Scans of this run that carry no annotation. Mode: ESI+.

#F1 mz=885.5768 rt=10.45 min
299.0701 -- 9
359.2687 -- 5
497.3081 -- 15
498.3114 -- 8
537.3069 -- 5
561.2989 -- 5
601.3007 -- 5
815.5185 -- 6
817.5427 -- 100
818.5468 -- 42
819.5504 -- 19
820.5618 -- 5
839.5259 -- 8
841.5264 -- 4
881.5855 -- 4
882.6444 -- 6
883.5069 -- 5
883.5942 -- 4

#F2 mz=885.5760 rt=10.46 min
259.0819 -- 3
281.0620 -- 3
299.0749 -- 4
325.2150 -- 5
343.2261 -- 4
365.2104 -- 8
497.3088 -- 15
498.3076 -- 4
537.2988 -- 6
561.3011 -- 8
562.3085 -- 4
817.5438 -- 100
818.5469 -- 47
819.5460 -- 23
820.5367 -- 4
839.5264 -- 8
841.5209 -- 3
883.5604 -- 3

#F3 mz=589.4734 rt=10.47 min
111.0406 -- 43
141.1142 -- 46
156.0785 -- 71
159.1243 -- 63
175.0768 -- 50
199.0899 -- 73
209.1495 -- 47
215.0901 -- 46
247.2081 -- 55
309.3291 -- 46
331.1963 -- 44
337.1631 -- 100
349.1696 -- 47
377.1967 -- 91
392.1987 -- 45
481.2562 -- 64
525.3910 -- 53
587.4227 -- 93

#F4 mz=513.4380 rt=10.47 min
172.1223 -- 56
175.9546 -- 59
214.2155 -- 54
395.3218 -- 69
442.2808 -- 58
443.2270 -- 69
444.8664 -- 62
450.3980 -- 54
453.2655 -- 65
453.7825 -- 56
477.2243 -- 59
493.5574 -- 59
495.4068 -- 55
498.4273 -- 55
510.5469 -- 76
510.8375 -- 100
511.2601 -- 55
511.3340 -- 95

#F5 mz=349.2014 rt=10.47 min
153.0910 -- 45
218.1768 -- 29
283.1073 -- 29
283.1909 -- 39
308.2976 -- 36
313.1483 -- 27
329.2041 -- 36
331.1999 -- 28
344.8738 -- 31
346.0683 -- 30
347.1382 -- 28
347.1764 -- 66
347.2509 -- 100

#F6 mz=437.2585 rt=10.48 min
143.1232 -- 100
144.1033 -- 92
149.0243 -- 76
163.1528 -- 58
169.0972 -- 67
199.1545 -- 95
212.1471 -- 58
236.9963 -- 79
276.2659 -- 71
279.1639 -- 71
369.1455 -- 56
374.2590 -- 70
374.2898 -- 67
409.7364 -- 58
433.2927 -- 56
434.2995 -- 61
435.2323 -- 58

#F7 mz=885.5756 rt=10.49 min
239.2327 -- 3
253.1160 -- 2
259.0792 -- 2
299.0712 -- 2
343.2294 -- 3
365.2056 -- 3
497.3098 -- 9
498.3142 -- 4
537.3035 -- 3
561.2986 -- 6
817.5424 -- 100
818.5468 -- 43
819.5507 -- 15
820.5484 -- 3
821.5585 -- 2
839.5295 -- 7
840.5237 -- 3
883.5610 -- 2

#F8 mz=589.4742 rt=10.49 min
98.1040 -- 43
111.0390 -- 69
127.0405 -- 37
156.0743 -- 66
171.1134 -- 42
252.9704 -- 47
283.1707 -- 47
377.1993 -- 37
378.1991 -- 37
445.2439 -- 41
447.2782 -- 41
463.3023 -- 100
525.3176 -- 45
526.3032 -- 47
587.3135 -- 39
587.4200 -- 41
587.4758 -- 49
587.5081 -- 45

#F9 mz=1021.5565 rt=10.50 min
145.0529 -- 7
299.0708 -- 12
301.2105 -- 7
475.3264 -- 6
496.3546 -- 6
537.2993 -- 15
561.2902 -- 8
602.3016 -- 7
688.3688 -- 6
817.5419 -- 100
818.5429 -- 47
819.5493 -- 23
839.5190 -- 12
975.4860 -- 9
976.4911 -- 12
977.5093 -- 7
1019.6864 -- 7
1019.7562 -- 7

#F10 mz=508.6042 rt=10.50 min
149.0631 -- 64
149.0946 -- 68
161.1385 -- 65
256.2659 -- 62
257.3022 -- 58
270.3078 -- 58
271.1863 -- 55
297.1608 -- 64
349.2029 -- 60
356.2243 -- 58
392.2851 -- 54
418.2539 -- 55
426.1978 -- 67
428.2830 -- 55
488.2668 -- 62
491.4286 -- 100
498.1338 -- 54
505.2999 -- 89

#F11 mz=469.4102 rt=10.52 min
117.0555 -- 34
141.1306 -- 38
159.1167 -- 34
172.1154 -- 35
226.9537 -- 34
285.3041 -- 36
301.1908 -- 36
345.0915 -- 34
349.2772 -- 33
400.1388 -- 45
427.2822 -- 62
428.2842 -- 50
451.7921 -- 35
466.3418 -- 50
466.5344 -- 67
467.1070 -- 32
467.5330 -- 100
467.8039 -- 36

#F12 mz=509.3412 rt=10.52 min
155.0692 -- 27
219.0621 -- 26
256.2581 -- 25
256.3009 -- 28
270.3176 -- 48
284.2984 -- 24
318.1571 -- 24
327.2176 -- 26
390.2346 -- 29
406.3358 -- 26
422.2267 -- 30
428.1964 -- 27
471.0985 -- 37
471.7868 -- 25
476.2985 -- 32
506.3384 -- 38
507.3239 -- 100
507.7943 -- 59

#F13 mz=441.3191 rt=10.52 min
174.9872 -- 38
185.0453 -- 47
189.0181 -- 47
265.1454 -- 36
271.1535 -- 33
280.1552 -- 35
289.1246 -- 46
293.0012 -- 39
299.1604 -- 33
391.1981 -- 42
400.2661 -- 36
412.7825 -- 40
424.3595 -- 33
438.2459 -- 58
438.3766 -- 33
439.2389 -- 47
439.2782 -- 100
439.3538 -- 49

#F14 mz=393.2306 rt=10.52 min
149.0226 -- 100
167.0489 -- 49
222.1415 -- 61
238.9113 -- 48
255.1523 -- 45
257.0724 -- 56
295.2807 -- 46
309.2589 -- 64
311.1161 -- 50
329.2688 -- 69
356.2017 -- 50
390.3485 -- 57
391.2406 -- 39
391.2938 -- 49

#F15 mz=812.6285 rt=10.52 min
201.1642 -- 7
267.2147 -- 10
285.2183 -- 8
313.2740 -- 44
314.2761 -- 10
325.2147 -- 9
475.3256 -- 19
497.3097 -- 100
498.3097 -- 18
561.3019 -- 35
562.3079 -- 7
615.4921 -- 7
655.4897 -- 8
680.4092 -- 7
799.5330 -- 12
809.5313 -- 14
809.5807 -- 16
810.5617 -- 14

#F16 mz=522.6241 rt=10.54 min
130.1556 -- 23
171.1446 -- 28
205.0861 -- 24
249.9122 -- 21
264.2749 -- 22
268.2958 -- 34
270.3152 -- 100
271.3215 -- 62
284.2900 -- 22
327.9414 -- 25
349.2735 -- 22
363.1601 -- 22
422.1531 -- 26
488.3414 -- 23
492.2802 -- 21
498.1588 -- 21
503.3342 -- 22
520.5805 -- 56

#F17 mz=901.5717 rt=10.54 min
259.0804 -- 29
299.0701 -- 78
301.2118 -- 36
363.1917 -- 45
497.3083 -- 25
502.3418 -- 27
537.3004 -- 54
577.2974 -- 82
599.2802 -- 24
663.4065 -- 27
745.4474 -- 76
746.4484 -- 53
815.5237 -- 38
833.5359 -- 100
834.5364 -- 50
835.5383 -- 24
855.5176 -- 66
898.6650 -- 34

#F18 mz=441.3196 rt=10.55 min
183.0397 -- 71
212.0310 -- 69
254.1648 -- 61
275.1061 -- 49
315.1935 -- 50
371.1654 -- 34
375.1985 -- 59
383.1838 -- 57
400.1706 -- 64
400.2224 -- 40
425.2453 -- 56
438.2395 -- 50
438.5122 -- 54
439.2349 -- 100
439.2896 -- 71
439.3558 -- 81
439.5063 -- 50

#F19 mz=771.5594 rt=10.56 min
226.9462 -- 19
313.2731 -- 100
314.2745 -- 34
389.3395 -- 17
497.3110 -- 51
498.9088 -- 23
515.2793 -- 80
516.2871 -- 17
613.4818 -- 46
633.5143 -- 17
725.4848 -- 16
739.5657 -- 17
767.5208 -- 17
768.4957 -- 18
768.5547 -- 31
769.4579 -- 16
769.4943 -- 30
769.5936 -- 16

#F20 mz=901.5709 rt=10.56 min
259.0784 -- 38
299.0735 -- 64
363.1895 -- 61
480.5420 -- 25
497.3058 -- 41
537.3000 -- 77
538.3033 -- 37
577.2983 -- 100
578.3024 -- 54
599.2807 -- 42
600.2805 -- 28
663.4081 -- 60
745.4485 -- 51
746.4495 -- 29
833.5430 -- 89
834.5401 -- 70
855.5189 -- 67
856.5275 -- 27

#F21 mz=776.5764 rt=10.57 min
145.0987 -- 12
175.1454 -- 13
201.1241 -- 14
201.1637 -- 15
239.2416 -- 16
243.2085 -- 15
285.2208 -- 19
313.2747 -- 74
475.3266 -- 25
497.3067 -- 13
613.4789 -- 12
615.4996 -- 100
616.5016 -- 19
617.5049 -- 16
772.5210 -- 57
773.5275 -- 37
774.5170 -- 11
774.5919 -- 19

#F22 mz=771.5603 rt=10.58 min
226.9538 -- 44
251.1605 -- 26
285.2207 -- 19
297.2056 -- 25
313.2713 -- 36
430.9102 -- 23
497.3061 -- 58
498.3063 -- 23
498.9091 -- 20
499.3199 -- 16
515.2804 -- 100
516.2900 -- 47
517.2886 -- 23
566.8908 -- 22
567.8747 -- 16
615.5016 -- 35
725.4748 -- 16
769.4743 -- 15

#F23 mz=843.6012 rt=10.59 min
184.0785 -- 29
226.9470 -- 24
300.9737 -- 19
343.2254 -- 22
427.2738 -- 23
428.2801 -- 35
441.2964 -- 39
523.3233 -- 100
524.3307 -- 50
525.3253 -- 23
561.3051 -- 36
565.2437 -- 29
614.3550 -- 19
771.5164 -- 24
772.5274 -- 36
773.5194 -- 34
840.6208 -- 22
841.5420 -- 31

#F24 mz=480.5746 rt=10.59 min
140.9559 -- 11
142.0043 -- 11
149.0924 -- 10
170.0871 -- 10
201.0206 -- 10
216.9647 -- 9
225.1351 -- 10
226.9509 -- 9
284.3306 -- 11
292.3004 -- 9
387.1909 -- 13
414.3093 -- 11
420.0345 -- 11
437.3614 -- 10
441.2972 -- 100
442.3063 -- 17
477.3288 -- 10
478.2900 -- 10

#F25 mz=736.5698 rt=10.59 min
96.0223 -- 42
111.1224 -- 59
226.9458 -- 65
306.2469 -- 48
340.1310 -- 49
369.1074 -- 48
390.2547 -- 45
430.9160 -- 45
462.1068 -- 49
469.9156 -- 42
477.3027 -- 40
728.3747 -- 44
732.6048 -- 57
732.9625 -- 43
733.5271 -- 58
734.4613 -- 43
734.5414 -- 100
734.5859 -- 62

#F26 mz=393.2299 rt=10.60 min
149.0244 -- 65
170.9913 -- 48
177.1100 -- 42
181.0346 -- 62
222.1210 -- 48
233.1587 -- 47
248.1143 -- 52
300.1182 -- 67
371.0595 -- 39
373.2282 -- 46
374.7057 -- 57
391.2088 -- 46
391.2681 -- 100

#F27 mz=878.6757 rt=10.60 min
218.1151 -- 36
226.9475 -- 30
256.3140 -- 29
257.0919 -- 31
339.0494 -- 29
437.2946 -- 30
437.3321 -- 48
457.2691 -- 40
556.4112 -- 30
571.5078 -- 29
709.3619 -- 38
745.4746 -- 41
817.5421 -- 100
818.5377 -- 30
875.5049 -- 39
875.5524 -- 35
875.6639 -- 41
876.6063 -- 36

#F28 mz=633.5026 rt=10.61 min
142.0625 -- 39
158.9679 -- 36
200.0974 -- 33
226.9531 -- 49
300.8315 -- 27
314.2935 -- 28
362.9221 -- 100
381.1918 -- 33
430.9123 -- 40
507.3303 -- 32
568.9028 -- 28
569.3123 -- 40
613.4707 -- 33
630.5341 -- 39
631.2650 -- 29
631.3267 -- 30
631.4112 -- 37
631.4957 -- 56

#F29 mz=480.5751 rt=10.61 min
129.0749 -- 9
149.0216 -- 7
166.0960 -- 9
233.1521 -- 7
241.2480 -- 10
315.1579 -- 7
371.2312 -- 10
373.9966 -- 10
433.3746 -- 10
441.2985 -- 100
442.1628 -- 7
442.3048 -- 28
459.2999 -- 8
464.5170 -- 10
477.3314 -- 14
478.2776 -- 13
478.3681 -- 7
478.5094 -- 8

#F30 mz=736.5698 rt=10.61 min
140.0687 -- 42
226.9534 -- 72
233.1880 -- 43
313.2674 -- 45
318.2455 -- 49
323.1914 -- 42
365.1721 -- 42
369.1945 -- 53
377.2281 -- 57
434.0915 -- 48
436.3455 -- 60
452.3035 -- 42
461.0285 -- 44
502.9364 -- 41
554.4737 -- 48
733.5367 -- 45
734.5128 -- 79
734.5885 -- 100

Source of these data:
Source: Cyanobacteria
MS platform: maXis
Preparation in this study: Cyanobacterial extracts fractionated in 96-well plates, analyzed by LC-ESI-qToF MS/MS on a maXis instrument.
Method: LC-ESI-qToF MS/MS, maXis
Title: Cyanobacteria
Accession: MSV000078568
